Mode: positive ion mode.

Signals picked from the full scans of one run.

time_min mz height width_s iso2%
15.17 115.967 7.8e1 43 -
15.17 557.466 7.7e1 8 -
15.17 609.605 6.9e1 4 -
15.17 621.593 6.7e1 16 -
15.17 245.880 6.4e1 17 -
15.17 635.619 5.6e1 8 -
15.17 113.968 4.1e1 7 -
15.17 500.508 4.1e1 9 -
15.18 519.462 1.2e2 9 -
15.18 556.458 1.2e2 3 -
15.18 440.419 1.1e2 5 -
15.18 596.593 9.4e1 12 -
15.18 477.415 7.1e1 12 -
15.18 110.019 6.7e1 44 -
15.18 335.276 6.5e1 6 -
15.18 527.423 6.4e1 15 -
15.18 601.521 5.9e1 4 -
15.18 421.338 5.5e1 7 -
15.19 476.413 1.3e2 59 -
15.19 602.553 1.2e2 7 -
15.19 502.436 9.6e1 4 -
15.19 561.509 8.5e1 8 -
15.19 591.551 8.3e1 22 -
15.19 638.623 5.6e1 4 -
15.19 425.377 5.4e1 14 -
15.19 379.300 5.2e1 9 -
15.19 397.260 4.7e1 6 -
15.19 486.494 4.0e1 5 -
15.19 137.968 3.8e1 17 -
15.19 256.916 3.8e1 9 -
15.20 526.526 8.7e1 16 -
15.20 662.648 6.7e1 4 -
15.20 380.326 6.0e1 13 -
15.20 471.472 5.0e1 4 -
15.20 569.580 5.0e1 6 -
15.20 616.439 4.9e1 11 -
15.20 458.463 4.5e1 7 -
15.20 483.466 1.2e2 4 -
15.20 581.575 7.6e1 3 -
15.20 607.573 7.4e1 2 -
15.20 540.434 6.9e1 3 -
15.20 515.422 6.8e1 9 -
15.20 585.500 6.0e1 6 -
15.20 487.373 5.9e1 6 -
15.20 623.624 5.5e1 3 -
15.20 631.572 5.3e1 4 -
15.20 111.326 4.9e1 26 -
15.20 114.018 3.9e1 28 -
15.20 149.954 3.6e1 8 -
15.21 604.563 1.3e2 25 -
15.21 644.582 8.8e1 3 -
15.21 658.496 8.8e1 25 -
15.21 408.352 7.5e1 7 -
15.21 716.528 6.0e1 5 -
15.21 555.559 5.7e1 4 -
15.21 678.661 5.3e1 4 -
15.21 638.634 5.2e1 4 -
15.21 383.211 4.9e1 7 -
15.21 647.609 4.8e1 11 -
15.21 414.403 3.9e1 5 -
15.21 660.477 3.7e1 4 -
15.21 431.330 3.6e1 5 -
15.22 438.393 1.4e2 11 -
15.22 491.431 9.6e1 22 -
15.22 636.619 8.1e1 12 -
15.22 486.402 5.5e1 5 -
15.22 156.994 4.6e1 18 -
15.22 149.025 4.4e1 9 -
15.22 302.900 4.3e1 12 -
15.22 444.447 4.1e1 7 -
15.22 627.550 3.4e1 3 -
15.23 488.409 9.4e1 14 -
15.23 396.336 8.9e1 42 -
15.23 451.395 6.9e1 11 -
15.24 100.013 8.5e1 53 -
15.24 471.460 6.1e1 3 -
15.24 412.383 5.2e1 25 -
15.24 501.410 4.3e1 5 -
15.24 282.216 3.9e1 6 -
15.24 652.554 3.6e1 8 -
15.25 635.607 6.3e1 12 -
15.25 656.592 6.0e1 10 -
15.25 654.594 5.6e1 5 -
15.25 158.967 4.7e1 2 -
15.25 113.966 4.3e1 13 -
15.25 456.445 1.3e2 42 -
15.25 610.608 1.1e2 10 -
15.25 603.557 7.5e1 4 -
15.25 282.275 7.2e1 12 -
15.25 660.627 6.5e1 7 -
15.25 666.663 4.8e1 4 -
15.25 678.670 4.7e1 8 -
15.25 472.470 4.3e1 4 -
15.25 682.612 3.6e1 5 -
15.26 590.549 1.5e2 28 -
15.26 554.549 1.2e2 7 -
15.26 624.624 8.5e1 8 -
15.26 642.573 7.0e1 9 -
15.26 165.991 6.7e1 22 -
15.26 662.626 6.6e1 5 -
15.26 408.360 6.1e1 8 -
15.26 637.615 4.7e1 6 -
15.26 790.575 4.7e1 3 -
15.26 471.343 3.7e1 4 -
15.27 502.427 1.1e2 10 -
15.27 488.416 8.9e1 6 -
15.27 474.399 6.5e1 13 -
15.27 434.368 5.7e1 18 -
15.27 568.458 5.6e1 7 -
15.27 698.613 5.4e1 5 -
15.27 494.803 5.3e1 28 -
15.27 663.641 5.1e1 4 -
15.28 619.575 7.5e1 9 -
15.28 650.621 7.4e1 3 -
15.28 499.495 6.7e1 18 -
15.28 674.642 5.9e1 5 -
15.28 453.778 5.4e1 12 -
15.28 443.321 4.5e1 4 -
15.28 665.660 4.2e1 5 -
15.28 644.488 3.9e1 4 -
15.28 393.316 3.8e1 8 -
15.29 540.533 1.4e2 3 -
15.29 570.180 1.2e2 6 -
15.29 563.527 1.1e2 3 -
15.29 644.595 9.6e1 10 -
15.29 626.575 7.8e1 6 -
15.29 676.650 5.8e1 10 -
15.29 569.565 5.6e1 5 -
15.29 651.645 5.1e1 13 -
15.29 433.351 5.0e1 3 -
15.29 439.397 4.9e1 4 -
15.29 688.665 4.7e1 4 -
15.29 641.558 4.5e1 3 -
15.29 172.987 3.5e1 10 -
15.30 600.516 1.5e2 8 -
15.30 140.997 1.4e2 68 -
15.30 243.885 1.4e2 60 -
15.30 526.418 1.3e2 21 -
15.30 658.507 1.1e2 4 -
15.30 503.425 7.8e1 11 -
15.30 426.398 7.1e1 25 -
15.30 500.413 6.9e1 10 -
15.30 672.508 6.2e1 11 -
15.30 617.574 6.0e1 3 -
15.30 494.797 5.7e1 4 -
15.30 374.092 5.4e1 5 -
15.30 631.588 5.3e1 5 -
15.30 670.598 4.9e1 4 -
15.30 703.527 4.5e1 8 -
15.30 313.905 4.4e1 20 -
15.31 483.462 1.4e2 13 -
15.31 622.605 1.3e2 23 -
15.31 554.554 1.2e2 5 -
15.31 112.520 1.2e2 47 -
15.31 559.129 1.2e2 6 -
15.31 512.403 8.7e1 35 -
15.31 517.445 7.9e1 6 -
15.31 560.124 7.7e1 6 -
15.31 601.529 6.7e1 5 -
15.31 437.371 6.2e1 11 -
15.31 111.280 6.0e1 26 -
15.31 575.103 5.7e1 5 -
15.31 499.388 5.4e1 12 -
15.31 583.590 4.5e1 9 -
15.31 625.612 4.5e1 5 -
15.31 156.995 4.3e1 9 -
15.31 415.292 3.8e1 6 -
15.31 186.982 1.6e2 48 -
15.31 604.560 1.4e2 2 -
15.31 113.017 1.3e2 49 -
15.31 559.123 1.2e2 4 -
15.31 609.592 7.6e1 7 -
15.31 603.547 7.6e1 4 -
15.31 612.533 7.0e1 13 -
15.31 421.345 6.7e1 10 -
15.31 557.159 6.2e1 6 -
15.31 485.383 6.1e1 5 -
15.31 411.356 5.9e1 10 -
15.31 658.619 5.8e1 4 -
15.31 575.093 5.0e1 5 -
15.31 690.673 4.3e1 8 -
15.31 696.613 4.3e1 4 -
15.31 174.968 3.9e1 6 -
15.31 185.988 3.7e1 3 -
15.32 537.141 1.3e2 5 40
15.32 545.471 9.6e1 11 -
15.32 557.472 9.4e1 6 -
15.32 355.069 6.9e1 4 -
15.32 746.548 6.5e1 5 -
15.32 473.364 6.1e1 3 -
15.32 542.551 5.2e1 6 -
15.32 357.262 5.2e1 9 -
15.32 286.902 5.1e1 9 -
15.32 486.384 4.7e1 5 -
15.32 383.214 4.5e1 7 -
15.32 583.493 3.8e1 4 -
15.32 444.343 3.8e1 10 -
15.33 594.579 1.5e2 17 -
15.33 568.567 1.2e2 5 -
15.33 422.360 8.9e1 9 -
15.33 465.415 8.8e1 8 -
15.33 485.483 6.8e1 19 -
15.33 223.065 6.4e1 4 -
15.33 652.656 4.4e1 5 -
15.33 302.894 4.3e1 5 -
15.34 476.408 1.3e2 4 -
15.34 424.369 1.2e2 10 -
15.34 366.317 7.7e1 5 -
15.34 451.391 7.3e1 6 -
15.34 142.991 6.5e1 5 -
15.34 380.321 6.4e1 5 -
15.34 661.617 5.4e1 9 -
15.34 583.581 5.1e1 4 -
15.34 597.479 4.6e1 6 -
15.34 582.191 3.7e1 3 -
15.35 584.494 1.5e2 13 -
15.35 514.427 8.7e1 28 -
15.35 513.513 7.5e1 17 -
15.35 555.556 6.4e1 5 -
15.35 623.614 6.2e1 15 -
15.35 165.994 5.3e1 4 -
15.35 472.474 5.3e1 3 -
15.35 441.409 5.0e1 5 -
15.35 444.444 4.5e1 6 -
15.35 592.264 4.0e1 5 -
15.36 571.477 1.1e2 8 -
15.36 491.424 8.4e1 9 -
15.36 672.627 8.1e1 16 -
15.36 658.609 7.1e1 2 -
15.36 617.566 6.7e1 4 -
15.36 613.538 6.0e1 4 -
15.36 688.659 5.1e1 6 -
15.36 583.484 3.8e1 5 -
15.36 103.956 3.7e1 7 -
15.36 540.540 1.4e2 13 -
15.36 581.565 9.3e1 5 -
15.36 436.381 9.1e1 14 -
15.36 587.510 8.8e1 10 -
15.36 591.557 8.3e1 8 -
15.36 499.500 8.2e1 3 -
15.36 609.603 7.9e1 4 -
15.36 149.027 5.6e1 36 -
15.36 434.368 5.1e1 3 -
15.37 495.462 1.5e2 29 -
15.37 455.429 8.8e1 7 -
15.37 614.558 7.3e1 5 -
15.37 425.368 6.0e1 7 -
15.37 627.539 5.4e1 5 -
15.37 420.346 4.2e1 3 -
15.38 401.279 7.2e1 23 -
15.38 790.565 4.5e1 22 -
15.38 113.967 4.1e1 18 -
15.38 611.511 4.0e1 4 -
15.39 497.477 1.5e2 18 -
15.39 636.612 1.2e2 10 -
15.39 650.637 9.3e1 7 -
15.39 582.477 5.2e1 6 -
15.39 675.641 5.0e1 11 -
15.40 481.447 1.3e2 29 -
15.40 598.511 1.2e2 5 -
15.40 450.398 1.2e2 49 -
15.40 630.579 1.2e2 20 -
15.40 571.470 1.1e2 8 -
15.40 141.964 9.6e1 2 -
15.40 662.634 9.1e1 7 -
15.40 442.430 9.0e1 26 -
15.40 670.596 6.7e1 4 -
15.40 443.329 5.7e1 8 -
15.40 686.631 5.1e1 3 -
15.40 672.507 4.7e1 3 -
15.41 487.377 8.0e1 10 -
15.41 408.358 6.7e1 3 -
15.41 471.466 6.2e1 10 -
15.41 703.531 5.7e1 10 -
15.41 409.348 5.4e1 6 -
15.41 354.284 4.2e1 6 -
15.41 760.550 3.8e1 7 -
15.42 519.460 1.4e2 31 -
15.42 447.360 6.5e1 11 -
15.42 657.595 5.2e1 5 -
15.42 673.624 4.5e1 4 -
15.42 700.660 4.4e1 4 -
15.42 659.489 4.1e1 4 -
15.42 188.981 3.5e1 11 -
15.42 440.413 9.9e1 5 -
15.42 501.403 6.7e1 9 -
15.42 379.307 6.2e1 5 -
15.42 146.980 5.6e1 4 -
15.42 682.603 5.1e1 5 -
15.42 472.386 4.6e1 3 -
15.42 392.331 3.9e1 5 -
15.43 582.577 1.6e2 4 -
15.43 605.558 1.1e2 5 -
15.43 469.444 1.1e2 59 -
15.43 462.396 8.7e1 4 -
15.43 664.648 7.9e1 10 -
15.43 489.416 7.4e1 7 -
15.43 380.325 6.7e1 8 -
15.43 425.376 5.5e1 9 -
15.44 628.558 1.0e2 4 -
15.44 436.376 9.6e1 7 -
15.44 690.659 6.5e1 4 -
15.44 652.552 4.4e1 4 -
15.44 415.299 4.3e1 9 -
15.44 583.495 4.2e1 7 -
15.44 686.528 4.2e1 3 -
15.44 256.915 3.9e1 4 -
15.44 724.642 3.9e1 5 -
15.44 398.363 3.6e1 7 -
15.45 556.459 1.5e2 14 -
15.45 438.388 1.4e2 14 -
15.45 636.628 1.0e2 3 -
15.45 451.389 8.2e1 4 -
15.45 595.595 8.1e1 4 -
15.45 652.651 6.3e1 8 -
15.45 419.334 5.1e1 9 -
15.45 625.623 4.9e1 4 -
15.45 489.328 4.2e1 3 -
15.45 393.315 3.7e1 8 -
15.46 529.422 9.0e1 15 -
15.46 674.629 8.6e1 9 -
15.46 401.285 8.5e1 4 -
15.46 638.639 7.9e1 7 -
15.46 473.366 6.3e1 7 -
15.46 101.509 6.2e1 32 -
15.46 397.334 5.4e1 4 -
15.46 101.011 5.1e1 42 -
15.46 514.526 5.0e1 3 -
15.46 419.325 4.4e1 7 -
15.46 302.899 4.3e1 9 -
15.46 716.682 4.1e1 9 -
15.46 747.551 4.1e1 5 -
15.47 502.431 1.2e2 11 -
15.47 284.911 1.0e2 23 -
15.47 662.642 9.5e1 4 -
15.47 408.353 7.7e1 17 -
15.47 684.599 7.6e1 7 -
15.47 435.362 7.5e1 20 -
15.47 411.354 7.0e1 7 -
15.47 515.417 6.9e1 8 -
15.47 615.551 6.4e1 7 -
15.47 427.385 4.6e1 5 -
15.47 610.508 4.3e1 4 -
15.47 156.992 3.6e1 7 -
15.47 444.441 3.5e1 5 -
15.47 598.521 1.3e2 7 -
15.47 271.273 1.3e2 6 -
15.47 593.565 1.2e2 29 -
15.47 502.427 1.1e2 3 -
15.47 145.958 8.0e1 41 -
15.47 489.405 7.6e1 4 -
15.47 471.359 4.6e1 5 -
15.48 484.377 1.5e2 66 -
15.48 513.504 9.7e1 7 -
15.48 554.454 8.0e1 15 -
15.48 746.546 6.9e1 12 -
15.48 686.634 6.8e1 3 -
15.48 142.993 6.7e1 30 -
15.48 499.390 6.3e1 2 -
15.48 392.321 4.6e1 4 -
15.48 707.480 4.4e1 3 -
15.48 432.346 3.5e1 9 -
15.49 481.444 1.4e2 35 -
15.49 401.281 7.7e1 4 -
15.49 461.374 6.2e1 16 -
15.49 455.434 5.9e1 3 -
15.49 542.553 5.7e1 5 -
15.49 412.381 5.6e1 16 -
15.49 513.403 5.3e1 4 -
15.49 655.594 4.7e1 5 -
15.49 678.241 4.0e1 13 -
15.49 354.288 3.9e1 4 -
15.50 440.346 1.2e2 5 -
15.50 488.410 9.9e1 10 -
15.50 585.494 7.4e1 4 -
15.50 437.370 7.2e1 3 -
15.50 597.496 5.2e1 5 -
15.51 648.617 1.3e2 8 -
15.51 596.594 1.2e2 5 -
15.51 529.421 1.2e2 5 -
15.51 624.627 1.0e2 11 -
15.51 621.597 9.9e1 14 -
15.51 462.400 9.7e1 10 -
15.51 603.547 9.5e1 3 -
15.51 423.349 9.1e1 11 -
15.51 284.907 8.4e1 5 -
15.51 676.651 8.0e1 16 -
15.51 394.341 6.3e1 28 -
15.51 661.626 5.9e1 7 -
15.51 458.459 4.1e1 3 -
15.52 650.628 1.0e2 5 -
15.52 642.569 9.4e1 4 -
15.52 443.328 6.4e1 6 -
15.52 541.439 6.1e1 9 -
15.52 672.515 5.9e1 6 -
15.52 653.547 4.5e1 8 -
15.52 730.692 3.7e1 6 -
15.52 687.651 3.7e1 4 -
15.52 285.914 3.6e1 6 -
15.52 686.497 3.5e1 4 -
